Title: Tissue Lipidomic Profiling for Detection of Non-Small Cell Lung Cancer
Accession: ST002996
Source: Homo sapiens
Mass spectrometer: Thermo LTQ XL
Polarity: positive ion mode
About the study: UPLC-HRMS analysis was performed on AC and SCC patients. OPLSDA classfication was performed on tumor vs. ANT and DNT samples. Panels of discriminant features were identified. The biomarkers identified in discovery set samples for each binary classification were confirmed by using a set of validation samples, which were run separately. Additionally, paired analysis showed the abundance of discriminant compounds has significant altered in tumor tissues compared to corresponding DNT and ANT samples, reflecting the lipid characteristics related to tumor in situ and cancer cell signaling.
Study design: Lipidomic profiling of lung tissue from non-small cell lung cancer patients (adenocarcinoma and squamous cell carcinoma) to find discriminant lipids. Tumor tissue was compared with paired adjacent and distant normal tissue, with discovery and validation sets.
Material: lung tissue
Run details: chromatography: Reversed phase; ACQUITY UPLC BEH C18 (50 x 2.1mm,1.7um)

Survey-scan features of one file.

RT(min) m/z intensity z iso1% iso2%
5.51 290.2686 8.6e5 - - -
5.51 385.2731 7.0e5 - - -
5.51 321.3149 5.9e5 - - -
5.53 172.2058 1.4e6 - - -
5.53 328.3208 1.4e6 - - -
5.53 366.1392 1.1e6 - - -
5.53 341.3050 9.4e5 - - -
5.53 291.2164 7.1e5 - - -
5.53 624.5052 6.2e5 - - -
5.55 607.3906 7.6e6 1 48 11
5.55 822.6001 4.1e6 1 49 -
5.55 102.0917 3.8e6 - - -
5.55 624.4168 2.9e6 1 54 -
5.55 741.5601 2.6e6 1 21 -
5.55 928.5901 2.0e6 1 56 -
5.55 665.4434 1.5e6 - - -
5.55 214.1799 1.0e6 - - -
5.55 415.3890 9.3e5 - - -
5.55 795.5134 8.5e5 - - -
5.55 281.2666 8.2e5 - - -
5.55 270.3152 7.9e5 - - -
5.55 638.4335 7.5e5 - - -
5.55 794.5084 7.1e5 - - -
5.55 578.5123 6.4e5 - - -
5.55 146.9801 5.6e5 - - -
5.55 270.2425 5.4e5 - - -
5.57 810.5273 5.6e6 1 51 -
5.57 779.5373 4.6e6 - - -
5.57 443.4201 1.2e6 - - -
5.57 377.2178 8.6e5 - - -
5.57 195.1226 8.5e5 - - -
5.57 170.1174 7.0e5 - - -
5.57 386.3529 6.3e5 - - -
5.57 797.5304 5.9e5 - - -
5.59 757.6288 1.5e6 - - -
5.59 822.5282 1.5e6 - - -
5.59 114.0915 1.2e6 - - -
5.59 800.5436 1.1e6 - - -
5.59 443.4040 9.6e5 - - -
5.59 311.3136 8.2e5 - - -
5.59 297.2420 7.4e5 - - -
5.59 736.6074 7.0e5 - - -
5.59 521.5126 6.9e5 - - -
5.61 577.5093 4.1e6 - - -
5.61 1192.8021 3.9e6 1 83 -
5.61 369.4283 9.0e5 - - -
5.61 356.3519 8.4e5 - - -
5.61 119.1068 7.9e5 - - -
5.61 954.6079 7.3e5 - - -
5.63 772.5252 5.1e6 - - -
5.63 747.5158 4.6e6 1 39 -
5.63 670.4791 4.0e6 1 39 -
5.63 788.5435 3.1e6 - - -
5.63 696.4949 1.8e6 1 49 -
5.63 686.5547 1.0e6 - - -
5.63 186.1356 9.4e5 - - -
5.63 259.1690 8.0e5 - - -
5.63 215.1640 6.9e5 - - -
5.63 148.0868 6.7e5 - - -
5.63 184.0691 6.0e5 - - -
5.63 176.0818 4.6e5 - - -
5.63 104.0709 4.5e5 - - -
5.65 644.4919 2.3e6 - - -
5.65 848.6148 1.5e6 1 46 -
5.65 844.5229 1.4e6 - - -
5.65 1013.6327 1.3e6 1 59 -
5.65 671.5281 9.2e5 - - -
5.65 340.3481 8.7e5 - - -
5.65 343.2953 5.0e5 - - -
5.68 806.6322 5.5e6 1 44 -
5.68 806.4896 3.5e6 - - -
5.68 864.6203 1.9e6 1 78 -
5.68 539.1640 1.3e6 - - -
5.68 971.6214 1.3e6 1 81 -
5.68 901.6071 1.1e6 - - -
5.68 171.1489 9.6e5 - - -
5.68 298.2738 9.2e5 - - -
5.68 746.5945 8.3e5 - - -
5.68 354.3363 7.6e5 - - -
5.68 617.4792 5.9e5 - - -
5.71 773.5302 4.3e6 1 45 -
5.71 692.5752 3.0e6 - - -
5.71 201.6392 2.1e6 - - -
5.71 572.4875 1.8e6 1 56 -
5.71 537.4874 1.4e6 1 49 -
5.71 805.9386 1.1e6 2 80 -
5.71 680.4802 8.9e5 - - -
5.71 900.5594 7.5e5 - - -
5.71 163.0975 5.7e5 - - -
5.73 549.4123 6.6e6 1 36 -
5.73 355.2837 4.7e6 1 22 -
5.73 1024.6757 4.2e6 1 63 -
5.73 714.5420 3.7e6 1 47 -
5.73 878.6179 2.7e6 1 59 -
5.73 716.5559 2.2e6 1 47 -
5.73 383.3148 2.1e6 - - -
5.73 820.5843 1.8e6 1 81 -
5.73 586.5034 1.8e6 - - -
5.73 875.5887 1.4e6 1 70 -
5.73 122.0713 1.2e6 - - -
5.73 428.3846 1.0e6 - - -
5.73 201.8901 9.9e5 - - -
5.73 389.3047 9.0e5 - - -
5.73 676.4910 8.9e5 - - -
5.73 813.5468 8.4e5 - - -
5.73 651.5665 6.6e5 - - -
5.75 565.3861 2.5e6 1 49 -
5.75 558.4718 2.2e6 - - -
5.75 587.5070 1.3e6 - - -
5.75 631.4943 1.0e6 - - -
5.75 422.3027 8.6e5 - - -
5.75 752.5582 7.3e5 - - -
5.75 186.0436 7.2e5 - - -
5.75 502.2925 6.3e5 - - -
5.77 861.5471 8.0e6 1 49 18
5.77 723.5141 2.7e6 - - -
5.77 778.5733 1.8e6 1 43 -
5.77 823.5075 1.2e6 - - -
5.77 536.5036 8.7e5 - - -
5.77 443.4039 6.7e5 - - -
5.79 726.5064 4.4e6 1 53 -
5.79 742.5719 2.4e6 - - -
5.79 136.0867 1.0e6 - - -
5.79 391.2840 8.4e5 - - -
5.81 664.4562 1.4e6 - - -
5.81 566.5507 9.1e5 - - -
5.83 750.5640 7.0e6 1 35 -
5.83 492.4773 4.7e6 - - -
5.85 510.4879 7.1e6 1 31 -
5.85 124.9998 6.9e6 - - -
5.85 159.0415 3.6e6 - - -
5.85 764.5916 3.6e6 - - -
5.85 493.4803 2.6e6 - - -
5.85 613.5197 2.5e6 1 62 -
5.85 904.5868 1.9e6 1 61 -
5.85 563.5026 1.6e6 - - -
5.85 768.5179 1.5e6 - - -
5.85 627.5344 1.5e6 - - -
5.88 775.5455 3.7e6 1 61 -
5.88 890.5748 2.1e6 - - -
5.91 175.8909 4.8e6 - - -
5.91 176.6317 3.9e6 - - -
5.91 707.4756 2.9e6 - - -
5.91 767.5743 2.7e6 - - -
5.91 746.5092 9.4e5 - - -
5.91 176.2624 7.4e5 - - -
5.93 685.5644 1.3e6 - - -
5.95 124.9999 7.2e6 - - -
5.95 703.4746 2.4e6 - - -
5.95 166.0261 1.1e6 - - -
5.95 891.5807 9.6e5 - - -
5.95 137.0457 7.8e5 - - -
5.97 710.5479 5.1e6 - - -
5.97 706.4552 4.0e6 1 41 -
5.97 706.4371 2.0e6 - - -
5.97 176.1417 1.7e6 - - -
5.97 176.8825 1.5e6 - - -
5.99 776.5813 3.1e6 1 31 -
5.99 704.0836 3.0e6 1 34 -
5.99 739.5086 1.7e6 - - -
5.99 752.5634 1.1e6 - - -
6.01 538.5180 1.1e6 - - -
6.03 702.5073 2.4e6 - - -
6.05 798.5277 1.8e6 - - -
6.05 763.5364 1.6e6 - - -
6.05 813.5476 1.1e6 - - -
6.08 844.6151 2.8e6 - - -
6.08 767.5355 1.4e6 - - -
6.08 769.5928 1.3e6 - - -
6.12 736.5659 4.4e6 - - -
6.12 721.5827 2.4e6 - - -
6.12 781.9739 2.4e6 - - -
6.12 805.5541 2.3e6 - - -
6.12 989.6322 2.2e6 - - -
6.14 195.6393 4.2e6 - - -
6.16 698.5559 4.2e6 1 48 -
6.16 195.8901 2.0e6 - - -
6.17 716.5664 5.7e6 1 53 -
6.17 782.6295 4.7e6 - - -
6.17 804.5502 3.9e6 - - -
6.17 782.4523 2.8e6 - - -
6.17 1015.6477 1.5e6 1 84 -
6.17 866.5737 1.1e6 - - -
6.19 124.9999 7.1e6 - - -
6.19 732.6088 5.0e6 - - -
6.19 185.0572 4.5e6 - - -
6.19 840.6225 1.2e6 - - -
6.19 733.1084 1.1e6 - - -
6.19 341.3050 8.1e5 - - -
6.21 928.5893 5.8e6 1 60 -
6.21 754.5727 2.0e6 - - -
6.21 783.1531 1.9e6 - - -
6.21 733.0827 1.7e6 - - -
6.21 628.5385 1.2e6 - - -
6.23 754.5344 3.8e6 1 57 -
6.23 904.5878 3.0e6 1 59 -
6.23 768.5877 2.3e6 - - -
6.23 589.5186 1.9e6 - - -
6.23 733.5000 1.6e6 - - -
6.23 732.0200 1.6e6 - - -
6.23 997.6378 1.6e6 - - -
6.25 651.5341 3.9e6 1 53 -
6.25 183.1356 3.7e6 - - -
6.25 703.5214 2.2e6 - - -
6.25 998.6404 2.1e6 - - -
6.25 226.1199 1.9e6 - - -
6.25 183.3864 1.6e6 - - -
6.25 202.1433 8.1e5 - - -
6.29 750.5659 1.0e6 - - -
6.32 965.6337 2.4e6 - - -
6.32 337.2737 2.2e6 - - -
6.32 661.5277 1.9e6 - - -
6.38 780.5519 7.1e6 - - -
6.38 758.4568 3.8e6 - - -
6.38 901.6060 2.1e6 - - -
6.38 816.5895 1.5e6 - - -
6.40 919.6517 2.4e6 1 73 -
6.40 664.4899 1.8e6 - - -
6.42 189.8902 3.0e6 - - -
6.44 256.2631 1.4e6 - - -
6.46 811.5307 7.0e6 - - -
6.46 124.9999 7.0e6 - - -
6.46 758.6811 4.7e6 - - -
6.46 758.4371 3.1e6 - - -
6.46 813.5448 1.7e6 - - -
6.46 521.5121 1.5e6 - - -
6.46 189.7668 1.1e6 - - -
6.49 828.5598 7.7e6 1 60 -
6.49 159.0415 4.0e6 - - -
6.53 781.5532 3.4e6 - - -
6.53 682.5608 3.1e6 1 56 -
6.53 763.5842 2.6e6 - - -
6.53 710.5100 2.5e6 - - -
6.55 820.5841 2.2e6 - - -
6.58 552.5063 8.2e6 1 22 -
6.58 785.5114 1.7e6 - - -
6.58 736.5105 1.6e6 - - -
6.58 830.5628 1.1e6 - - -
6.60 630.5440 1.5e6 - - -
6.62 600.5071 2.6e6 - - -
6.62 781.6193 1.7e6 - - -
6.62 361.2732 1.6e6 - - -
6.62 771.5742 1.2e6 - - -
6.62 645.5439 1.1e6 - - -
6.64 599.5034 4.0e6 - - -
6.64 816.6206 2.0e6 1 57 -
6.64 100.6200 1.9e6 - - -
6.64 930.6042 1.2e6 - - -
6.64 385.2525 1.2e6 - - -
6.66 100.5086 3.4e6 - - -
6.66 296.2583 1.5e6 - - -
6.66 541.5380 1.1e6 - - -
6.70 973.6369 6.8e6 1 66 -
6.70 895.6540 1.5e6 1 74 -
6.70 549.4876 1.5e6 - - -
6.70 731.5432 1.2e6 - - -
6.70 822.5986 1.0e6 - - -
6.73 524.5033 8.1e6 1 36 -
6.73 625.5182 1.9e6 1 48 -
6.73 100.6201 1.7e6 - - -
6.73 653.5490 1.5e6 - - -
6.73 878.5715 1.5e6 - - -
6.73 864.6354 1.2e6 - - -
6.73 832.5838 1.1e6 - - -
6.75 506.4927 7.0e6 1 26 -
6.77 698.5117 7.7e6 1 37 -
6.77 860.6160 3.7e6 1 43 -
6.77 1000.6572 1.8e6 - - -
6.77 276.1340 1.7e6 - - -
6.77 180.3864 7.4e5 - - -
6.79 180.1355 1.9e6 - - -
6.79 137.0457 6.8e5 - - -
6.81 903.6203 3.0e6 - - -
6.83 720.0283 1.2e6 - - -
6.85 124.9999 5.3e6 - - -
6.85 196.3941 1.1e6 - - -
6.85 736.5286 8.5e5 - - -
6.87 724.5630 3.0e6 - - -
6.87 196.1432 2.0e6 - - -
6.87 759.1258 1.0e6 - - -
6.89 792.5523 3.5e6 1 60 -
6.89 783.9829 1.4e6 2 115 -
6.89 686.5115 1.2e6 - - -
6.92 800.5417 1.1e6 - - -
6.92 171.1489 7.8e5 - - -
6.94 788.5966 4.1e6 - - -
6.94 883.5995 1.5e6 - - -
6.94 749.6125 1.4e6 - - -
6.94 184.0771 8.3e5 - - -
6.96 100.5086 1.6e6 - - -
6.98 575.5023 8.1e6 1 35 -
6.98 579.5250 3.6e6 - - -
6.98 607.5085 1.2e6 - - -
7.00 852.5579 1.6e6 - - -
7.00 220.0714 1.3e6 - - -
7.02 823.6034 2.7e6 - - -
7.02 738.5048 1.2e6 - - -
7.03 183.1356 6.0e5 - - -
7.05 864.5662 6.9e6 1 34 -
7.05 749.5758 3.9e6 - - -
7.05 743.6064 2.8e6 1 49 -
7.05 778.5363 1.6e6 - - -
7.07 689.5588 2.2e6 - - -
7.07 602.5222 2.1e6 - - -
7.07 537.5071 1.2e6 - - -
7.07 824.6034 9.0e5 - - -
7.07 645.5437 8.7e5 - - -
7.07 275.2577 6.8e5 - - -
7.09 822.5997 6.1e6 - - -
7.09 853.6040 4.9e6 - - -
7.09 605.5404 4.9e6 1 24 -
7.09 886.5798 3.1e6 - - -
7.09 949.6383 3.1e6 - - -
7.09 816.5714 1.8e6 - - -
7.09 779.5417 1.6e6 - - -
7.09 256.2631 1.2e6 - - -
7.09 793.5573 1.0e6 - - -
7.11 554.5143 1.1e6 - - -
7.13 601.5178 4.5e6 - - -
7.13 736.5268 2.7e6 - - -
7.13 912.5971 8.5e5 - - -
7.15 886.6305 5.4e6 1 67 25
7.15 950.6410 1.9e6 - - -
7.15 807.6362 1.7e6 - - -
7.15 827.6621 1.5e6 - - -
7.15 214.1800 1.2e6 - - -
7.15 312.1916 8.3e5 - - -
7.17 854.6101 2.0e6 1 56 -
7.17 192.3953 6.4e5 - - -
7.19 904.6325 1.2e6 - - -
7.19 383.3303 1.1e6 - - -
7.19 137.0456 1.1e6 - - -
7.21 791.5474 3.1e6 - - -
7.23 800.5574 1.8e6 - - -
7.23 337.2734 1.6e6 - - -
7.23 702.5860 1.3e6 - - -
7.23 692.5233 1.1e6 - - -
7.23 144.1018 7.3e5 - - -
7.25 612.5920 1.9e6 - - -
7.25 369.3513 1.4e6 - - -
7.25 118.0864 1.2e6 - - -
7.25 565.5190 8.3e5 - - -
7.27 748.6034 2.5e6 - - -
7.27 665.5820 9.7e5 - - -
7.27 192.1445 8.9e5 - - -
7.27 738.5063 8.2e5 - - -
7.27 198.6484 6.1e5 - - -
7.29 826.5570 1.6e6 - - -
7.29 816.6202 1.6e6 - - -
7.29 429.3723 1.5e6 - - -
7.29 856.5784 1.3e6 - - -
7.29 651.5349 8.7e5 - - -
7.29 340.2926 7.2e5 - - -
7.30 678.5054 1.3e6 - - -
7.30 494.5653 9.3e5 - - -
7.30 167.0125 9.1e5 - - -
7.32 1127.7197 1.6e6 - - -
7.32 807.6006 1.6e6 - - -
7.32 328.3207 1.4e6 - - -
7.32 832.5831 1.3e6 - - -
7.32 653.5487 9.4e5 - - -
7.32 853.5654 8.2e5 - - -
7.34 648.4954 1.5e6 - - -
7.34 712.5258 9.3e5 - - -
7.36 572.4878 6.3e6 1 44 -
7.36 738.5430 1.3e6 - - -
7.38 384.3469 4.4e6 - - -
7.38 860.6161 2.9e6 1 49 -
7.38 341.3048 2.2e6 - - -
7.38 800.6064 1.6e6 - - -
7.38 369.4279 8.3e5 - - -
7.40 296.2581 1.2e6 - - -
7.40 200.1643 7.2e5 - - -
7.40 202.6470 7.0e5 - - -
7.42 975.6501 1.5e6 - - -
7.42 114.0915 8.1e5 - - -
7.44 744.6402 2.0e6 - - -
7.44 485.2856 1.6e6 - - -
7.46 799.6020 5.7e6 - - -
7.46 724.5950 5.0e6 - - -
7.46 744.6303 1.9e6 1 52 -
7.46 364.2607 1.9e6 - - -
7.48 584.5112 3.7e6 - - -
7.48 503.2958 2.3e6 - - -
7.48 792.5528 2.2e6 - - -
7.48 181.1290 2.0e6 - - -
7.48 747.5136 1.4e6 - - -
7.48 181.3799 8.7e5 - - -
7.52 728.5395 3.0e6 - - -
7.54 452.3214 2.0e6 - - -
7.54 122.0812 1.6e6 - - -
7.54 793.5565 1.4e6 - - -
7.54 228.1957 9.4e5 - - -
7.56 583.5078 8.1e6 - - -
7.56 502.2924 7.2e6 - - -
7.56 361.2732 3.7e6 - - -
7.56 658.5400 1.7e6 - - -
7.56 266.2840 1.1e6 - - -
7.56 610.5265 1.0e6 - - -
7.57 862.6295 4.9e6 1 49 -
